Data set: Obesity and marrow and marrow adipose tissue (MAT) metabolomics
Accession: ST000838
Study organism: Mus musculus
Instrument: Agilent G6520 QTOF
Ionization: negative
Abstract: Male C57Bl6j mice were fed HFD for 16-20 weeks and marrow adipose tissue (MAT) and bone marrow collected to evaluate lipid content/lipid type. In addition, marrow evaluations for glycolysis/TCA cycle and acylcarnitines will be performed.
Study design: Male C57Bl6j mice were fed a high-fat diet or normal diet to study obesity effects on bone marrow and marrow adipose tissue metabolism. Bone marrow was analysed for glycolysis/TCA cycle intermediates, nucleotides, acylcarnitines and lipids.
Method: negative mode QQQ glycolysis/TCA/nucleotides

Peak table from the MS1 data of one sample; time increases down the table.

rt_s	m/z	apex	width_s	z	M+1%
552	155.865	3.9e2	10	-	-
553	341.034	6.7e2	22	-	-
554	331.097	7.6e2	8	-	-
554	168.990	6.1e2	22	-	-
554	253.019	4.5e2	16	-	-
555	329.090	5.9e2	6	-	-
555	157.123	4.2e2	8	-	-
555	173.957	3.9e2	26	-	-
556	288.070	7.6e2	50	-	-
556	269.246	7.0e2	19	-	-
556	346.876	6.4e2	32	-	-
556	282.255	4.6e2	11	-	-
556	317.093	4.3e2	36	-	-
556	215.033	3.9e2	5	-	-
557	316.064	7.8e2	84	-	-
557	130.992	4.4e2	10	-	-
557	311.167	4.2e2	13	-	-
558	94.925	8.9e2	32	-	-
558	347.083	4.8e2	10	-	-
558	272.886	3.9e2	5	-	-
559	199.803	5.6e2	9	-	-
559	270.899	4.6e2	24	-	-
560	270.800	5.9e2	19	-	-
560	529.284	4.7e2	9	-	-
560	208.070	4.3e2	13	-	-
561	150.887	6.9e2	72	-	-
562	388.132	6.2e2	18	-	-
562	174.954	5.6e2	8	-	-
562	257.932	5.2e2	19	-	-
562	367.071	4.6e2	7	-	-
563	461.272	5.1e2	4	-	-
563	389.126	4.7e2	15	-	-
563	331.101	4.4e2	11	-	-
565	501.263	4.1e2	36	-	-
565	515.277	4.0e2	15	-	-
567	268.802	8.1e2	98	-	-
567	289.907	5.4e2	10	-	-
568	396.866	4.6e2	6	-	-
569	329.092	6.0e2	12	-	-
570	311.171	9.1e2	9	-	-
570	253.021	4.4e2	16	-	-
570	472.244	4.3e2	30	-	-
570	330.921	4.2e2	11	-	-
570	503.271	4.0e2	10	-	-
571	174.956	5.8e2	45	-	-
572	168.990	6.5e2	10	-	-
572	304.065	4.5e2	12	-	-
572	272.886	4.5e2	20	-	-
573	325.185	5.8e2	14	-	-
573	270.797	4.5e2	9	-	-
574	171.140	5.4e2	26	-	-
574	380.975	5.3e2	20	-	-
575	130.087	3.8e2	9	-	-
575	112.051	3.8e2	9	-	-
576	341.030	5.0e2	11	-	-
577	119.033	5.0e2	8	-	-
578	269.247	5.5e2	10	-	-
579	152.884	6.1e2	49	-	-
580	136.891	8.8e2	11	-	-
580	326.025	6.9e2	15	-	-
580	346.873	5.8e2	10	-	-
581	289.913	6.1e2	7	-	-
581	266.802	3.8e2	8	-	-
582	388.130	7.1e2	9	-	-
582	489.277	5.6e2	25	-	-
582	486.251	5.5e2	16	-	-
582	317.094	4.9e2	15	-	-
582	173.958	4.1e2	17	-	-
583	472.249	3.9e2	12	-	-
584	330.922	6.5e2	10	-	-
584	330.982	4.0e2	8	-	-
585	270.801	4.2e2	8	-	-
585	311.905	4.0e2	12	-	-
586	257.930	6.0e2	7	-	-
586	402.998	4.9e2	19	-	-
587	472.254	3.9e2	9	-	-
588	396.869	5.1e2	29	-	-
588	356.997	5.0e2	7	-	-
589	263.054	4.9e2	11	-	-
589	348.873	4.8e2	14	-	-
590	329.095	6.1e2	9	-	-
590	317.098	5.2e2	12	-	-
590	119.033	4.4e2	9	-	-
590	421.229	4.1e2	5	-	-
591	304.067	5.9e2	19	-	-
591	289.910	5.7e2	11	-	-
591	372.137	5.0e2	24	-	-
591	290.907	4.6e2	28	-	-
592	461.269	5.8e2	26	-	-
592	269.247	5.6e2	17	-	-
593	503.270	5.9e2	14	-	-
593	501.266	4.8e2	19	-	-
593	277.142	4.2e2	21	-	-
593	311.910	4.2e2	20	-	-
594	366.889	7.1e2	33	-	-
595	241.217	7.1e2	69	-	-
597	154.877	5.8e2	5	-	-
597	529.289	4.9e2	32	-	-
597	173.958	3.9e2	6	-	-
598	329.093	7.3e2	51	-	-
598	366.884	4.7e2	9	-	-
598	130.087	4.3e2	19	-	-
598	198.953	4.1e2	16	-	-
599	318.065	3.8e2	6	-	-
600	488.266	4.3e2	5	-	-
601	209.935	7.8e2	84	-	-
601	266.805	5.5e2	33	-	-
601	304.063	4.5e2	14	-	-
602	311.171	6.8e2	13	-	-
602	370.871	5.5e2	14	-	-
602	403.000	4.9e2	16	-	-
603	194.906	6.4e2	36	-	-
603	119.035	5.5e2	31	-	-
603	314.904	4.1e2	8	-	-
603	530.308	4.1e2	9	-	-
604	347.089	5.1e2	15	-	-
605	150.886	9.1e2	10	-	-
605	388.130	7.1e2	8	-	-
605	261.056	6.8e2	11	-	-
606	430.973	5.2e2	13	-	-
607	253.019	6.1e2	14	-	-
607	389.121	4.2e2	13	-	-
607	346.096	3.7e2	9	-	-
608	489.280	7.8e2	24	-	-
608	331.104	6.3e2	19	-	-
608	472.248	4.6e2	23	-	-
608	290.909	4.1e2	8	-	-
610	261.060	7.3e2	12	-	-
610	59.014	4.5e2	61	-	-
611	176.043	7.0e2	10	-	-
611	153.868	5.8e2	45	-	-
611	515.284	5.1e2	14	-	-
611	135.896	3.8e2	8	-	-
612	199.807	7.7e2	7	-	-
613	289.910	5.9e2	6	-	-
613	488.279	5.1e2	14	-	-
613	130.087	4.0e2	18	-	-
613	282.253	4.0e2	26	-	-
614	326.018	8.0e2	9	-	-
615	141.017	7.3e2	108	-	-
616	304.061	4.9e2	14	-	-
616	176.046	4.3e2	7	-	-
617	276.050	7.6e2	45	-	-
617	461.271	7.1e2	47	-	-
617	269.248	6.2e2	31	-	-
617	431.172	4.0e2	11	-	-
618	347.089	6.6e2	55	-	-
618	330.924	4.4e2	17	-	-
618	311.907	4.1e2	8	-	-
619	171.139	7.8e2	62	-	-
619	250.981	5.3e2	9	-	-
619	289.907	5.1e2	8	-	-
619	172.840	4.8e2	22	-	-
619	527.275	3.8e2	14	-	-
620	261.060	7.8e2	8	-	-
620	326.024	6.5e2	22	-	-
620	516.276	4.1e2	10	-	-
621	241.218	6.5e2	17	-	-
621	586.344	5.6e2	16	-	-
621	253.021	5.2e2	9	-	-
621	529.285	5.2e2	15	-	-
621	257.934	5.1e2	46	-	-
622	486.252	5.9e2	20	-	-
623	317.093	6.1e2	29	-	-
625	268.801	6.2e2	45	-	-
625	266.808	4.3e2	9	-	-
626	367.068	5.3e2	30	-	-
626	288.072	4.7e2	8	-	-
626	356.996	4.1e2	19	-	-
627	501.261	4.5e2	11	-	-
628	59.014	4.8e2	14	-	-
629	270.800	5.8e2	12	-	-
629	415.178	5.7e2	20	-	-
629	198.956	5.7e2	37	-	-
630	174.956	6.4e2	24	-	-
630	209.935	6.2e2	24	-	-
630	289.915	4.6e2	12	-	-
631	119.035	6.6e2	11	-	-
631	444.238	4.2e2	22	-	-
632	396.866	7.6e2	68	-	-
632	515.280	7.1e2	30	-	-
632	150.886	5.4e2	66	-	-
632	173.956	5.1e2	30	-	-
632	266.805	4.7e2	9	-	-
633	622.324	4.3e2	4	-	-
633	290.909	3.9e2	16	-	-
634	208.072	3.8e2	7	-	-
635	316.063	7.9e2	80	-	-
635	501.269	5.6e2	8	-	-
635	372.134	4.3e2	10	-	-
636	176.045	7.4e2	36	-	-
636	311.910	4.1e2	17	-	-
636	112.050	3.9e2	8	-	-
637	341.035	8.7e2	15	-	-
637	282.254	5.2e2	20	-	-
638	331.103	9.1e2	23	-	-
638	270.898	6.4e2	57	-	-
638	501.257	5.0e2	6	-	-
641	269.249	5.7e2	29	-	-
641	241.217	5.0e2	22	-	-
